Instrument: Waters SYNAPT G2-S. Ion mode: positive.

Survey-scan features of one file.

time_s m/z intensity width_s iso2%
42 119.090 1.3e3 20 -
42 142.948 1.2e3 17 -
46 187.057 2.9e3 12 -
46 136.062 2.9e3 20 -
46 173.092 2.8e3 12 -
46 156.102 1.9e3 12 -
46 129.066 1.8e3 12 -
46 125.071 1.7e3 37 -
46 158.093 1.4e3 24 -
46 157.061 1.2e3 24 -
46 205.068 1.0e3 24 -
46 241.031 8.8e2 20 -
46 176.127 8.3e2 45 -
46 171.149 6.7e2 88 -
46 174.998 6.4e2 29 -
51 169.061 2.9e3 17 -
51 357.049 2.4e3 17 -
51 209.055 2.1e3 25 -
51 142.939 1.8e3 17 -
51 187.108 1.3e3 20 -
51 219.047 1.3e3 17 -
51 215.102 1.0e3 25 -
51 261.988 9.9e2 25 -
54 437.972 2.9e3 12 -
54 201.073 2.8e3 15 -
54 444.988 2.5e3 15 -
54 220.063 1.7e3 12 -
54 383.050 1.6e3 20 -
54 481.936 1.5e3 17 -
54 241.081 1.4e3 20 -
54 250.960 1.4e3 20 -
54 469.104 1.2e3 15 -
54 247.141 8.1e2 17 -
54 219.079 6.1e2 28 -
54 333.118 5.3e2 24 -
59 284.074 2.5e3 17 -
59 245.150 2.5e3 15 -
59 272.123 2.4e3 24 -
59 128.071 2.3e3 29 -
59 313.064 2.3e3 15 -
59 580.220 2.1e3 20 -
59 404.998 1.9e3 17 -
59 164.071 1.7e3 15 -
59 328.955 1.7e3 15 -
59 144.080 1.0e3 24 -
59 173.961 9.7e2 20 -
59 223.938 9.5e2 20 -
59 188.128 9.3e2 37 -
59 112.039 6.9e2 20 -
63 158.129 2.8e3 17 -
63 362.083 2.5e3 20 -
63 184.059 2.3e3 25 -
63 229.032 1.8e3 40 -
63 224.053 1.7e3 20 -
63 212.089 1.7e3 28 -
63 197.006 1.5e3 25 -
63 124.991 1.5e3 20 -
63 227.139 1.4e3 20 -
63 154.086 1.2e3 20 -
63 227.102 1.1e3 29 -
63 287.100 9.0e2 57 -
63 210.112 7.9e2 24 -
66 354.129 2.3e3 15 -
66 127.039 2.3e3 20 -
66 230.138 2.3e3 20 -
66 122.026 2.1e3 24 -
66 360.030 2.1e3 24 -
66 213.037 2.0e3 16 -
66 214.118 2.0e3 15 -
66 274.102 1.9e3 25 -
66 190.017 1.7e3 12 -
66 143.034 1.6e3 25 -
66 238.093 1.6e3 12 -
66 172.097 1.6e3 15 -
66 258.061 1.4e3 28 -
66 275.124 1.2e3 15 -
66 376.110 1.1e3 20 -
66 401.105 7.0e2 32 -
66 224.103 6.0e2 20 -
71 367.062 3.0e3 16 -
71 121.065 2.6e3 74 -
71 112.051 2.3e3 16 -
71 198.074 2.1e3 13 -
71 240.084 2.1e3 13 -
71 281.075 2.0e3 16 -
71 442.105 1.7e3 13 -
71 251.102 1.4e3 32 -
71 152.057 1.2e3 57 -
71 188.054 1.1e3 15 -
71 194.079 8.5e2 20 -
71 336.118 8.5e2 20 -
71 169.096 5.2e2 33 -
74 221.065 3.0e3 28 -
74 150.055 2.9e3 28 -
74 100.076 2.8e3 23 -
74 142.123 2.7e3 13 -
74 313.081 1.7e3 16 -
74 235.080 5.4e2 16 -
74 309.083 4.7e2 32 -
79 384.187 2.5e3 21 -
